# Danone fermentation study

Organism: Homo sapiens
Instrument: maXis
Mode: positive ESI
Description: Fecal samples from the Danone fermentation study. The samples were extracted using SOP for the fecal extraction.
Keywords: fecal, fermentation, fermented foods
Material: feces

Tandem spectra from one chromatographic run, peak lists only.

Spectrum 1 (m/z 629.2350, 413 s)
ProductMz | rel_int
85.0970 | 2
133.0898 | 2
163.0808 | 3
206.9477 | 2
227.1052 | 2
261.1060 | 11
262.1079 | 2
287.0853 | 2
325.2006 | 8
337.1055 | 3
347.2473 | 2
409.0876 | 4
409.1268 | 14
410.1356 | 6
507.1982 | 13
574.4180 | 2
578.3617 | 3
611.4827 | 2
612.4804 | 3
627.4075 | 2
627.4447 | 2
629.2357 | 100

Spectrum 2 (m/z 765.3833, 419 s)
ProductMz | rel_int
133.8485 | 2
142.9465 | 3
177.1083 | 3
277.1732 | 2
337.1039 | 40
338.1082 | 9
339.1145 | 2
365.1401 | 4
396.2119 | 2
451.1693 | 3
451.2677 | 100
452.2701 | 24
453.2671 | 5
477.2341 | 4
761.4653 | 2
762.4007 | 2
762.4844 | 2
762.5325 | 3
762.9879 | 2
763.4763 | 5
763.5708 | 2

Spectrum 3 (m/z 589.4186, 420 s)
ProductMz | rel_int
81.0718 | 5
149.0656 | 6
179.1133 | 5
190.1639 | 4
194.0496 | 4
199.2322 | 4
211.0795 | 4
213.1283 | 6
253.1934 | 4
409.3067 | 4
409.3491 | 100
410.3413 | 29
411.3652 | 7
412.3805 | 5
427.3606 | 10
429.3714 | 6
457.2012 | 5
554.3999 | 5
586.4008 | 10
586.5240 | 7
587.3939 | 8
587.4935 | 6

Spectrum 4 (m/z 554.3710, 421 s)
ProductMz | rel_int
76.9540 | 6
115.0730 | 5
117.0908 | 12
121.0987 | 9
145.0119 | 5
184.1549 | 5
186.1235 | 5
203.1824 | 5
245.1750 | 5
259.1745 | 5
273.1724 | 5
337.2407 | 5
365.0632 | 5
457.3726 | 5
523.2410 | 5
537.4457 | 5
543.3887 | 6
546.1737 | 5
551.2371 | 5
551.8492 | 5
552.3929 | 9
554.3738 | 100

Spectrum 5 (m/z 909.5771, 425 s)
ProductMz | rel_int
131.1205 | 4
282.2650 | 6
351.2742 | 4
383.3846 | 4
519.2413 | 4
536.3162 | 4
615.4476 | 4
666.2999 | 5
703.6177 | 5
715.5648 | 4
805.5549 | 5
858.4985 | 4
863.5565 | 5
864.5624 | 11
897.2984 | 4
905.4884 | 5
905.5502 | 6
905.6316 | 6
906.5430 | 9
906.6580 | 5
907.5196 | 7
909.5789 | 100

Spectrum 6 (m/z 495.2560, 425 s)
ProductMz | rel_int
89.0566 | 3
155.0092 | 7
167.1044 | 3
173.0192 | 10
178.9185 | 4
209.1763 | 3
219.0749 | 4
265.1893 | 3
366.2540 | 4
383.1426 | 4
395.3604 | 4
439.1959 | 15
440.1926 | 4
468.3606 | 4
473.3068 | 5
475.3006 | 5
477.3401 | 4
479.3826 | 8
492.3453 | 11
493.3376 | 10
493.3818 | 5
495.2576 | 100

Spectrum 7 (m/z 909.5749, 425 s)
ProductMz | rel_int
116.0459 | 8
165.0704 | 11
181.1062 | 8
183.1192 | 7
184.0626 | 7
203.1300 | 8
337.0920 | 8
377.2049 | 8
453.2172 | 8
500.3873 | 10
591.3108 | 10
774.9833 | 7
817.5518 | 7
863.5783 | 17
865.5675 | 10
905.5402 | 7
905.9886 | 8
906.5090 | 18
906.6459 | 8
907.5590 | 14
907.6243 | 15
909.5793 | 100

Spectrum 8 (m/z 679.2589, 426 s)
ProductMz | rel_int
164.7986 | 2
182.1222 | 2
337.1035 | 51
338.1046 | 5
365.1355 | 100
366.1385 | 21
367.1416 | 4
369.3046 | 3
676.4147 | 2
676.4842 | 4
677.2475 | 4
677.4147 | 6
677.4829 | 23

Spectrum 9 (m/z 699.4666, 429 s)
ProductMz | rel_int
97.9295 | 2
115.0765 | 2
121.0270 | 2
167.0802 | 2
179.1081 | 3
231.1401 | 2
275.1190 | 2
288.1191 | 2
310.2032 | 2
311.2718 | 2
313.2116 | 2
323.1445 | 3
355.2764 | 2
369.2177 | 2
419.2230 | 3
419.3061 | 2
627.2092 | 3
696.4326 | 3
696.5334 | 5
697.2204 | 2
697.4431 | 3
699.4638 | 100

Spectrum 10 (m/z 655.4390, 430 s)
ProductMz | rel_int
85.0755 | 2
116.0875 | 2
141.0867 | 1
177.1147 | 1
276.1011 | 1
281.2478 | 1
306.2716 | 2
335.2523 | 2
335.3121 | 3
337.1015 | 30
338.1090 | 21
339.0500 | 1
339.1074 | 5
343.2288 | 2
462.4088 | 2
555.4402 | 1
603.4081 | 1
613.3881 | 2
636.5251 | 2
652.5433 | 2
653.3185 | 1
655.4390 | 100

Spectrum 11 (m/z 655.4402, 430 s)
ProductMz | rel_int
101.0462 | 1
133.0841 | 2
159.1158 | 2
212.0729 | 2
265.0631 | 1
307.2656 | 3
308.2940 | 2
318.2411 | 1
319.3145 | 1
337.1045 | 27
338.1069 | 30
339.1122 | 8
369.2379 | 2
400.2690 | 2
495.3481 | 2
547.3205 | 1
613.4006 | 2
652.4258 | 3
652.4852 | 2
652.9091 | 2
653.4309 | 4
655.4390 | 100

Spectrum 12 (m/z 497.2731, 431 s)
ProductMz | rel_int
87.0428 | 2
101.0657 | 2
175.1548 | 2
193.1486 | 2
283.1684 | 2
287.2732 | 2
329.0877 | 3
335.1376 | 2
345.7415 | 2
385.1316 | 5
426.2674 | 2
431.3224 | 2
439.1914 | 3
441.2144 | 23
442.1067 | 2
442.2171 | 7
494.3409 | 3
494.5616 | 22
495.2565 | 22
495.3282 | 7
495.5718 | 13
497.2736 | 100

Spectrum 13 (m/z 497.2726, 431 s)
ProductMz | rel_int
269.1375 | 1
284.1786 | 1
303.7705 | 1
329.0969 | 2
357.7589 | 1
385.1472 | 4
386.1420 | 1
393.1845 | 1
397.2640 | 1
441.2089 | 13
442.2062 | 2
443.2080 | 1
472.2047 | 1
477.3516 | 1
479.3898 | 1
483.3731 | 1
494.3531 | 2
494.5632 | 12
495.2612 | 19
495.3393 | 7
495.5709 | 6
497.2723 | 100

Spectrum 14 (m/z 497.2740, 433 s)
ProductMz | rel_int
85.0995 | 8
177.1126 | 6
233.0779 | 12
309.1230 | 5
315.1785 | 7
329.0771 | 7
365.1966 | 28
366.1984 | 14
367.1747 | 5
385.1497 | 5
393.1928 | 14
439.1995 | 5
441.2172 | 11
442.3550 | 7
479.4020 | 14
482.3833 | 6
494.5705 | 54
495.2568 | 97
495.3101 | 8
495.3446 | 6
495.5677 | 30
497.2749 | 100

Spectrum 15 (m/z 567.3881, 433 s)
ProductMz | rel_int
117.0913 | 2
131.0833 | 2
145.1030 | 1
149.0575 | 1
186.1264 | 1
204.1561 | 2
226.9875 | 1
231.1758 | 1
291.2231 | 2
293.2058 | 1
311.2953 | 1
335.7444 | 1
368.3600 | 2
433.2339 | 1
447.3040 | 1
485.2944 | 1
523.4160 | 2
565.2967 | 4
565.3654 | 2
565.4245 | 2
565.4492 | 2
567.3882 | 100

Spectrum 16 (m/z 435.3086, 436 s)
ProductMz | rel_int
111.1205 | 6
119.0504 | 6
125.0588 | 5
138.1361 | 6
172.9122 | 5
174.0335 | 4
184.1227 | 5
191.1212 | 6
209.1447 | 5
239.1498 | 7
242.1258 | 4
305.0659 | 5
349.0925 | 5
355.2807 | 4
375.2967 | 6
397.2766 | 4
397.3471 | 8
415.3182 | 8
415.3580 | 6
419.2832 | 4
432.7348 | 5
435.3096 | 100

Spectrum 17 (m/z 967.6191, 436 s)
ProductMz | rel_int
119.0896 | 5
160.0467 | 4
163.0841 | 4
164.9303 | 5
205.1962 | 4
211.1485 | 4
302.1881 | 4
365.2806 | 4
421.2618 | 4
511.3489 | 4
515.3315 | 4
563.2856 | 4
667.4246 | 4
863.5679 | 6
921.6129 | 12
922.5896 | 4
922.6202 | 5
963.6537 | 21
964.6599 | 9
964.7250 | 4
965.6158 | 5
967.6174 | 100

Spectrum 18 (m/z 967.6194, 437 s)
ProductMz | rel_int
87.0450 | 8
101.0546 | 6
167.0867 | 5
174.1325 | 4
177.1014 | 4
264.2671 | 4
273.1232 | 4
298.1643 | 4
304.1670 | 5
335.2080 | 4
487.3559 | 5
699.1441 | 5
731.1401 | 5
863.5573 | 4
921.6121 | 14
922.6096 | 5
963.5670 | 4
963.6190 | 5
963.6675 | 14
964.6620 | 4
965.6381 | 12
967.6148 | 100

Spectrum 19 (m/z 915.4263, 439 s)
ProductMz | rel_int
259.0341 | 4
315.0977 | 11
471.1779 | 2
499.2403 | 3
527.2419 | 4
545.2492 | 3
601.3115 | 100
602.3146 | 29
603.3204 | 6

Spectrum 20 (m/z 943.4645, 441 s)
ProductMz | rel_int
179.0696 | 4
259.0352 | 8
315.0967 | 12
481.2719 | 3
500.2531 | 2
527.2367 | 4
545.2559 | 3
601.3112 | 100
602.3154 | 31
603.3144 | 7

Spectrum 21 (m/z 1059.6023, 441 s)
ProductMz | rel_int
179.0663 | 2
259.0333 | 3
315.0970 | 10
471.1769 | 3
479.3322 | 3
499.2417 | 4
527.2359 | 3
545.2523 | 3
601.3121 | 100
602.3168 | 32
603.3201 | 6

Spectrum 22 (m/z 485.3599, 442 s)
ProductMz | rel_int
97.0997 | 5
109.1012 | 4
138.0902 | 12
159.0806 | 4
179.1552 | 4
185.0761 | 4
187.1516 | 6
297.1311 | 5
313.2639 | 5
336.8245 | 4
379.0317 | 8
422.3054 | 4
444.3189 | 4
466.3841 | 5
467.8417 | 4
469.3527 | 5
482.2698 | 5
482.3730 | 6
483.2935 | 11
483.3835 | 33
483.8455 | 4
485.3559 | 100

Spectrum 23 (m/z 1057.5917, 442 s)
ProductMz | rel_int
179.0625 | 3
201.0969 | 3
259.0344 | 2
315.0978 | 13
327.1266 | 2
399.3205 | 2
445.2195 | 3
455.2219 | 3
471.1739 | 7
527.2441 | 6
545.2567 | 3
566.0487 | 2
601.0930 | 3
601.2441 | 4
601.3142 | 100
602.2309 | 2
602.3187 | 21
603.3110 | 5
1053.6991 | 6
1054.7157 | 7
1055.4612 | 2
1055.7167 | 3

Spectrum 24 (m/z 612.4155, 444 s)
ProductMz | rel_int
117.0915 | 7
127.1121 | 3
175.1326 | 3
176.1416 | 5
185.0898 | 3
186.1207 | 6
215.1503 | 6
216.1424 | 3
244.1711 | 5
253.1472 | 3
279.2349 | 3
302.1606 | 3
315.0914 | 3
365.1422 | 3
412.3647 | 3
596.3287 | 3
608.8690 | 5
609.3138 | 4
609.3912 | 6
609.9285 | 3
610.4279 | 3
612.4159 | 100

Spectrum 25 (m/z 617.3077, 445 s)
ProductMz | rel_int
167.0699 | 3
179.0642 | 4
269.1371 | 6
315.0979 | 7
317.1664 | 3
331.0973 | 5
351.1484 | 2
383.1425 | 3
389.1703 | 3
401.2859 | 5
431.1125 | 3
515.2319 | 3
515.3272 | 3
561.1216 | 2
561.2471 | 4
606.8755 | 3
613.4245 | 5
613.9244 | 2
614.3428 | 5
614.4042 | 15
615.4442 | 15
617.3063 | 100

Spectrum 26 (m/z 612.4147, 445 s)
ProductMz | rel_int
81.0339 | 4
105.0729 | 3
117.0916 | 5
125.0940 | 4
162.9808 | 4
175.1326 | 6
177.0913 | 4
180.9905 | 3
215.1469 | 5
233.1785 | 3
244.1680 | 8
303.2196 | 4
331.0922 | 5
331.2264 | 5
389.1781 | 3
393.3398 | 3
543.2327 | 4
565.8951 | 3
595.3280 | 4
609.4047 | 4
610.4401 | 6
612.4139 | 100

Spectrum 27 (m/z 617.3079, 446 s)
ProductMz | rel_int
259.0236 | 3
269.1343 | 6
270.1340 | 2
275.0192 | 3
315.0917 | 11
333.1087 | 3
334.1184 | 2
400.6861 | 2
487.1751 | 3
515.2461 | 2
517.2581 | 2
544.2440 | 2
561.2472 | 2
562.2606 | 2
599.4278 | 3
613.4229 | 3
613.9146 | 8
614.4150 | 8
615.3378 | 2
615.4310 | 7
615.4890 | 3
617.3057 | 100

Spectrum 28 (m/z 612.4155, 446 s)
ProductMz | rel_int
117.0903 | 8
142.9547 | 3
152.9937 | 4
175.1344 | 3
186.1262 | 6
215.1424 | 5
233.1765 | 5
244.1651 | 6
283.2673 | 3
302.2050 | 5
315.1001 | 4
331.2281 | 4
410.3013 | 3
447.3100 | 4
595.3279 | 7
596.3258 | 3
609.3486 | 4
609.4274 | 10
609.9316 | 4
610.4141 | 6
610.4557 | 8
612.4171 | 100

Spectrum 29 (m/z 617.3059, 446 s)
ProductMz | rel_int
142.9482 | 3
161.1000 | 4
167.0721 | 7
195.0628 | 4
259.0304 | 5
269.1406 | 15
275.0318 | 8
292.2249 | 4
315.1025 | 8
333.0921 | 5
337.1011 | 6
366.1054 | 3
389.1804 | 9
519.9717 | 3
543.2296 | 4
561.2395 | 5
599.4238 | 5
613.4194 | 11
613.9123 | 8
614.4180 | 7
615.4534 | 14
617.3095 | 100

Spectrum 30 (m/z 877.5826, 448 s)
ProductMz | rel_int
89.0632 | 3
137.0914 | 2
158.9901 | 3
306.1883 | 2
309.2752 | 8
310.2787 | 3
420.3091 | 3
558.5235 | 4
565.3034 | 2
565.3403 | 3
656.3005 | 2
675.4581 | 2
678.5983 | 2
773.4679 | 2
791.4501 | 3
873.5197 | 3
873.6118 | 7
874.0206 | 3
874.5703 | 5
875.5443 | 3
875.5903 | 2
877.5887 | 100
